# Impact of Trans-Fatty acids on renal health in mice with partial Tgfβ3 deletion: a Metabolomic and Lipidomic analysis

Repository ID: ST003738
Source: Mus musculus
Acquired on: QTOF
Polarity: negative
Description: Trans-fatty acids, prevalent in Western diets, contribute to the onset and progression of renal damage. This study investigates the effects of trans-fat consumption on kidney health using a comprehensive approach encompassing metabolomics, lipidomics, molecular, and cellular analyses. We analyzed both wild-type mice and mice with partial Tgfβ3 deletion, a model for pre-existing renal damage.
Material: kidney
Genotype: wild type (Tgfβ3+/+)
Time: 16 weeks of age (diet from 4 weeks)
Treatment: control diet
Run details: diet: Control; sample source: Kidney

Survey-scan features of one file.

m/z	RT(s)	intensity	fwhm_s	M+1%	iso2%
184.921	1777	1.1e3	41	-	-
372.900	1780	1.3e3	598	-	-
398.882	1780	1.2e3	68	-	-
340.985	1781	1.1e3	57	-	-
99.946	1784	2.5e3	418	-	-
188.947	1786	2.0e3	36	-	-
164.836	1786	1.0e3	28	-	-
447.973	1787	2.5e3	191	-	-
152.979	1787	1.0e3	14	-	-
57.951	1788	3.2e3	557	-	-
117.936	1788	1.2e3	136	-	-
196.920	1788	1.0e3	53	-	-
321.894	1789	1.1e3	27	-	-
681.057	1789	1.0e3	79	-	-
100.953	1792	3.6e3	44	-	-
304.984	1792	1.0e3	19	-	-
123.005	1793	1.6e3	369	-	-
184.889	1793	1.2e3	32	-	-
276.899	1793	1.2e3	46	-	-
144.922	1793	1.1e3	7	-	-
365.889	1794	1.4e3	179	-	-
225.026	1794	1.0e3	69	-	-
180.901	1795	4.1e3	628	-	-
670.029	1795	1.1e3	192	-	-
233.945	1796	1.3e3	37	-	-
411.881	1796	1.1e3	54	-	-
336.860	1797	2.1e3	9	-	-
336.877	1797	1.7e3	9	-	-
505.803	1798	1.4e3	518	-	-
266.151	1798	1.0e3	21	-	-
484.831	1799	1.0e3	51	-	-
269.131	1800	1.0e3	7	-	-
174.878	1801	3.5e3	708	-	-
233.938	1801	1.1e3	17	-	-
148.953	1802	1.1e3	24	-	-
523.988	1802	1.1e3	47	-	-
356.028	1802	1.1e3	12	-	-
459.002	1803	1.9e3	306	-	-
624.799	1804	1.0e3	105	-	-
336.860	1806	2.3e3	16	-	-
308.860	1806	1.5e3	563	-	-
208.982	1806	1.1e3	11	-	-
219.951	1807	1.4e3	16	-	-
61.989	1807	1.2e3	103	-	-
754.076	1808	1.2e3	418	-	-
116.986	1809	1.4e3	113	-	-
233.945	1810	1.1e3	8	-	-
244.982	1810	1.0e3	8	-	-
305.862	1813	1.5e3	48	-	-
236.929	1813	1.5e3	23	-	-
162.933	1813	1.1e3	9	-	-
814.098	1813	1.1e3	317	-	-
246.936	1813	1.0e3	55	-	-
448.975	1816	1.0e3	63	-	-
290.932	1816	1.0e3	14	-	-
268.897	1817	1.6e3	507	-	-
276.899	1817	1.3e3	14	-	-
329.959	1817	1.1e3	146	-	-
203.889	1818	1.3e3	14	-	-
97.946	1818	1.1e3	33	-	-
656.031	1818	1.1e3	183	-	-
453.788	1819	1.1e3	306	-	-
489.827	1819	1.1e3	141	-	-
452.849	1819	1.0e3	109	-	-
576.862	1820	1.1e3	16	-	-
344.863	1820	1.0e3	33	-	-
258.983	1820	1.0e3	7	-	-
460.000	1821	1.2e3	298	-	-
166.994	1822	3.0e3	269	-	-
121.029	1822	1.1e3	60	-	-
392.883	1823	1.0e3	11	-	-
229.917	1823	1.0e3	17	-	-
166.866	1824	1.1e3	37	-	-
340.204	1824	1.0e3	42	-	-
224.965	1825	1.1e3	21	-	-
418.848	1825	1.0e3	158	-	-
337.205	1826	1.1e3	113	-	-
233.945	1826	1.0e3	26	-	-
666.062	1827	1.2e3	235	-	-
170.988	1827	1.2e3	9	-	-
221.025	1827	1.1e3	106	-	-
880.084	1828	1.0e3	278	-	-
303.862	1829	1.2e3	44	-	-
276.898	1829	1.0e3	13	-	-
233.940	1830	1.0e3	11	-	-
296.990	1831	1.2e3	172	-	-
466.830	1831	1.1e3	9	-	-
204.891	1831	1.0e3	21	-	-
439.889	1832	1.2e3	28	-	-
299.934	1833	3.0e3	298	-	-
148.950	1833	1.1e3	6	-	-
152.978	1834	1.1e3	12	-	-
375.951	1835	3.7e3	280	-	-
178.951	1836	1.7e3	211	-	-
191.001	1836	1.1e3	44	-	-
412.999	1836	1.1e3	48	-	-
732.047	1836	1.0e3	93	-	-
336.877	1837	1.7e3	7	-	-
484.830	1837	1.0e3	20	-	-
295.990	1838	1.4e3	48	-	-
730.050	1838	1.3e3	296	-	-
267.934	1838	1.3e3	29	-	-
482.814	1839	1.4e3	160	-	-
254.987	1839	1.2e3	22	-	-
321.895	1839	1.1e3	35	-	-
236.947	1839	1.0e3	53	-	-
250.983	1839	1.0e3	69	-	-
393.893	1840	1.1e3	16	-	-
148.953	1840	1.0e3	8	-	-
392.883	1841	1.1e3	16	-	-
355.029	1842	3.0e3	189	-	-
336.860	1843	2.4e3	16	-	-
351.906	1843	1.2e3	92	-	-
310.963	1844	1.6e3	173	-	-
305.863	1844	1.6e3	43	-	-
339.876	1844	1.3e3	40	-	-
480.880	1844	1.2e3	313	-	-
955.970	1845	3.9e3	950	-	-
188.933	1845	2.1e3	54	-	-
184.921	1845	1.2e3	33	-	-
216.872	1845	1.1e3	7	-	-
342.849	1846	1.1e3	103	-	-
248.887	1846	1.0e3	12	-	-
291.885	1847	1.1e3	41	-	-
276.894	1847	1.0e3	11	-	-
254.936	1848	3.2e3	303	-	-
339.988	1848	1.6e3	283	-	-
255.939	1848	1.2e3	87	-	-
511.822	1848	1.2e3	119	-	-
376.949	1849	1.2e3	83	-	-
952.106	1849	1.1e3	297	-	-
598.007	1849	1.0e3	8	-	-
278.908	1850	1.0e3	32	-	-
258.984	1850	1.0e3	31	-	-
339.876	1851	1.4e3	84	-	-
152.898	1852	1.5e3	57	-	-
93.035	1852	1.4e3	59	-	-
301.932	1852	1.3e3	272	-	-
398.885	1853	1.2e3	12	-	-
451.969	1853	1.1e3	72	-	-
308.905	1853	1.0e3	12	-	-
954.103	1853	1.0e3	107	-	-
138.907	1854	2.1e3	484	-	-
521.991	1855	1.6e3	296	-	-
191.931	1857	1.8e3	78	-	-
224.907	1857	1.1e3	46	-	-
170.988	1857	1.1e3	27	-	-
328.956	1858	3.3e3	193	-	-
494.873	1858	1.2e3	69	-	-
321.893	1858	1.1e3	31	-	-
385.981	1859	2.8e3	299	-	-
831.950	1859	1.3e3	526	-	-
312.172	1859	1.0e3	17	-	-
233.945	1861	1.1e3	38	-	-
219.966	1862	1.7e3	119	-	-
119.932	1862	1.1e3	84	-	-
366.906	1863	2.0e3	460	-	-
255.010	1863	1.8e3	190	-	-
294.886	1863	1.1e3	43	-	-
97.946	1863	1.1e3	25	-	-
449.970	1864	1.4e3	275	-	-
236.928	1864	1.2e3	27	-	-
458.862	1865	1.2e3	11	-	-
178.953	1865	1.1e3	19	-	-
225.026	1866	1.1e3	90	-	-
143.937	1867	1.8e3	452	-	-
276.898	1867	1.4e3	72	-	-
154.991	1867	1.2e3	6	-	-
340.985	1867	1.1e3	104	-	-
329.030	1868	2.1e3	177	-	-
550.800	1868	1.0e3	72	-	-
188.947	1869	1.9e3	91	-	-
267.934	1869	1.1e3	20	-	-
266.151	1869	1.0e3	40	-	-
532.019	1870	3.1e3	310	-	-
374.955	1870	2.3e3	277	-	-
219.951	1870	1.6e3	10	-	-
233.931	1870	1.2e3	21	-	-
465.918	1870	1.1e3	35	-	-
804.068	1871	1.3e3	305	-	-
184.889	1871	1.3e3	19	-	-
208.983	1871	1.1e3	53	-	-
303.882	1872	1.3e3	246	-	-
740.080	1872	1.1e3	319	-	-
100.953	1873	4.0e3	78	-	-
152.979	1873	1.1e3	43	-	-
180.914	1874	2.0e3	11	-	-
182.898	1874	1.8e3	492	-	-
235.999	1875	2.1e3	745	-	-
938.935	1875	1.1e3	267	-	-
129.880	1876	3.6e3	676	-	-
248.884	1876	1.3e3	100	-	-
1049.934	1876	1.2e3	370	-	-
91.022	1876	1.1e3	23	-	-
437.814	1880	2.2e3	480	-	-
148.949	1880	1.1e3	25	-	-
166.923	1880	1.1e3	117	-	-
278.909	1881	1.1e3	30	-	-
312.172	1882	1.3e3	50	-	-
344.979	1882	1.0e3	66	-	-
188.933	1883	2.2e3	33	-	-
262.911	1883	1.1e3	73	-	-
392.884	1884	1.0e3	64	-	-
290.933	1885	1.0e3	72	-	-
94.917	1886	2.7e3	498	-	-
468.832	1886	1.4e3	415	-	-
353.859	1886	1.4e3	11	-	-
660.820	1886	1.2e3	163	-	-
147.893	1887	1.2e3	35	-	-
164.836	1887	1.1e3	19	-	-
166.866	1889	1.1e3	5	-	-
162.933	1889	1.1e3	51	-	-
258.983	1889	1.1e3	57	-	-
256.934	1890	1.5e3	306	-	-
225.915	1890	1.1e3	44	-	-
305.865	1891	1.4e3	28	-	-
880.943	1892	3.9e3	746	-	-
116.986	1892	1.2e3	20	-	-
384.862	1893	1.2e3	155	-	-
888.116	1893	1.1e3	66	-	-
178.978	1894	1.7e3	35	-	-
117.936	1894	1.1e3	92	-	-
166.866	1895	1.0e3	16	-	-
130.888	1897	2.5e3	405	-	-
336.860	1897	2.4e3	24	-	-
170.871	1897	2.0e3	456	-	-
350.860	1897	1.3e3	33	-	-
233.931	1898	1.2e3	9	-	-
376.950	1898	1.1e3	28	-	-
1038.928	1898	1.1e3	39	-	-
144.923	1898	1.0e3	17	-	-
596.008	1899	1.4e3	299	-	-
353.856	1899	1.3e3	46	-	-
213.916	1900	1.5e3	532	-	-
1047.936	1900	1.5e3	840	-	-
295.990	1900	1.2e3	39	-	-
480.817	1901	1.1e3	115	-	-
418.848	1901	1.0e3	44	-	-
143.948	1901	1.0e3	9	-	-
305.862	1903	1.7e3	43	-	-
148.952	1903	1.2e3	45	-	-
233.929	1904	1.0e3	6	-	-
181.926	1905	1.2e3	51	-	-
61.989	1905	1.2e3	25	-	-
367.906	1908	1.0e3	5	-	-
297.901	1909	1.2e3	204	-	-
116.986	1910	1.1e3	10	-	-
303.883	1911	1.1e3	67	-	-
250.982	1912	1.1e3	43	-	-
336.877	1913	1.5e3	6	-	-
178.953	1913	1.2e3	9	-	-
556.814	1916	1.2e3	50	-	-
233.945	1921	1.2e3	40	-	-
91.022	1921	1.2e3	42	-	-
233.930	1924	1.2e3	9	-	-
384.935	1925	3.2e3	45	-	-
371.901	1925	1.2e3	304	-	-
582.878	1925	1.1e3	95	-	-
393.893	1928	1.1e3	29	-	-
452.921	1929	2.4e3	35	-	-
666.838	1929	1.8e3	49	-	-
734.825	1929	1.5e3	39	-	-
520.909	1930	2.2e3	42	-	-
588.896	1930	2.2e3	28	-	-
514.892	1930	1.8e3	27	-	-
656.883	1930	1.3e3	40	-	-
802.810	1930	1.2e3	37	-	-
650.864	1930	1.1e3	33	-	-
439.889	1931	1.5e3	101	-	-
724.869	1931	1.0e3	25	-	-
462.879	1934	2.5e3	62	-	-
466.874	1934	1.0e3	36	-	-
116.986	1937	1.2e3	20	-	-
250.145	1937	1.1e3	51	-	-
464.878	1938	1.6e3	35	-	-
600.852	1938	1.2e3	41	-	-
194.924	1939	3.4e3	40	-	-
532.866	1939	1.4e3	30	-	-
668.838	1939	1.3e3	30	-	-
143.940	1939	1.2e3	6	-	-
744.780	1939	1.1e3	54	-	-
132.935	1941	1.1e3	33	-	-
530.866	1942	1.9e3	55	-	-
598.852	1942	1.8e3	50	-	-
113.942	1942	1.4e3	54	-	-
154.991	1942	1.3e3	11	-	-
746.781	1942	1.2e3	29	-	-
614.803	1942	1.1e3	27	-	-
398.886	1943	2.1e3	39	-	-
610.808	1943	1.7e3	33	-	-
602.849	1943	1.0e3	31	-	-
260.916	1944	2.5e3	34	-	-
678.795	1945	1.7e3	33	-	-
680.792	1945	1.4e3	32	-	-
795.720	1945	1.1e3	24	-	-
410.840	1945	1.0e3	26	-	-
328.903	1946	4.4e3	34	-	-
330.898	1946	2.3e3	35	-	-
393.893	1946	1.1e3	24	-	-
612.806	1947	1.6e3	27	-	-
748.779	1947	1.1e3	28	-	-
196.921	1948	1.2e3	69	-	-
233.931	1948	1.0e3	20	-	-
106.926	1949	1.5e3	26	-	-
408.843	1949	1.5e3	26	-	-
214.913	1949	1.0e3	17	-	-
148.940	1950	1.6e3	33	-	-
344.858	1950	1.6e3	25	-	-
88.945	1950	1.3e3	26	-	-
342.854	1951	3.4e3	22	-	-
148.918	1951	3.3e3	27	-	-
544.819	1951	2.1e3	27	-	-
622.766	1951	1.1e3	29	-	-
760.736	1951	1.0e3	21	-	-
542.821	1952	2.3e3	30	-	-
326.878	1952	1.9e3	26	-	-
546.816	1952	1.3e3	31	-	-
406.852	1954	1.9e3	18	-	-
324.883	1955	3.3e3	36	-	-
154.991	1955	1.5e3	37	-	-
353.899	1955	1.0e3	24	-	-
272.866	1956	1.4e3	84	-	-
594.836	1956	1.3e3	33	-	-
276.894	1956	1.2e3	13	-	-
688.756	1956	1.1e3	23	-	-
102.975	1957	4.0e3	161	-	-
100.953	1957	3.8e3	46	-	-
676.792	1957	1.5e3	80	-	-
224.997	1957	1.3e3	22	-	-
460.984	1957	1.2e3	34	-	-
620.768	1957	1.1e3	16	-	-
528.850	1957	1.1e3	25	-	-
660.972	1957	1.0e3	43	-	-
756.741	1957	1.0e3	35	-	-
472.833	1958	3.2e3	27	-	-
540.820	1958	2.1e3	28	-	-
481.856	1958	1.6e3	11	-	-
608.805	1958	1.5e3	73	-	-
363.882	1958	1.3e3	10	-	-
510.981	1958	1.3e3	45	-	-
324.990	1958	1.3e3	26	-	-
471.837	1958	1.1e3	25	-	-
349.903	1959	2.8e3	19	-	-
304.983	1959	1.7e3	25	-	-
512.872	1959	1.5e3	18	-	-
374.987	1959	1.4e3	31	-	-
610.975	1959	1.4e3	44	-	-
483.855	1959	1.4e3	19	-	-
344.863	1959	1.2e3	17	-	-
334.869	1959	1.1e3	11	-	-
333.077	1960	2.6e3	9	-	-
380.922	1960	1.6e3	21	-	-
424.984	1960	1.5e3	26	-	-
137.025	1960	1.5e3	6	-	-
512.973	1960	1.5e3	63	-	-
143.942	1960	1.3e3	21	-	-
462.979	1960	1.2e3	40	-	-
174.998	1960	1.1e3	54	-	-
576.973	1960	1.1e3	72	-	-
892.944	1960	1.1e3	46	-	-
109.030	1960	1.0e3	6	-	-
418.037	1960	1.0e3	4	-	-
203.973	1961	3.2e3	25	-	-
135.045	1961	2.5e3	8	-	-
227.072	1961	2.3e3	7	-	-
241.051	1961	1.7e3	7	-	-
128.933	1961	1.6e3	12	-	-
560.978	1961	1.5e3	39	-	-
254.986	1961	1.5e3	54	-	-
404.848	1961	1.5e3	27	-	-
255.066	1961	1.4e3	5	-	-
354.980	1961	1.4e3	55	-	-
494.031	1961	1.3e3	7	-	-
842.947	1961	1.2e3	87	-	-
57.962	1962	1.7e3	12	-	-
1036.992	1962	1.4e3	233	-	-
474.980	1962	1.3e3	58	-	-
285.939	1962	1.3e3	54	-	-
303.913	1962	1.2e3	19	-	-
1094.928	1962	1.1e3	97	-	-
272.961	1962	1.1e3	13	-	-
395.901	1962	1.1e3	21	-	-
670.778	1962	1.0e3	13	-	-
319.890	1963	3.3e3	10	-	-
390.005	1963	3.2e3	8	-	-
253.919	1963	2.8e3	6	-	-
388.874	1963	2.6e3	16	-	-
372.900	1963	2.3e3	5	-	-
163.925	1963	2.0e3	10	-	-
440.885	1963	1.9e3	13	-	-
276.897	1963	1.8e3	8	-	-
524.849	1963	1.7e3	25	-	-
308.906	1963	1.7e3	24	-	-
165.938	1963	1.6e3	10	-	-
403.985	1963	1.5e3	6	-	-
466.826	1963	1.4e3	17	-	-
586.819	1963	1.3e3	8	-	-
602.793	1963	1.3e3	16	-	-
358.988	1963	1.3e3	5	-	-
149.023	1963	1.3e3	5	-	-
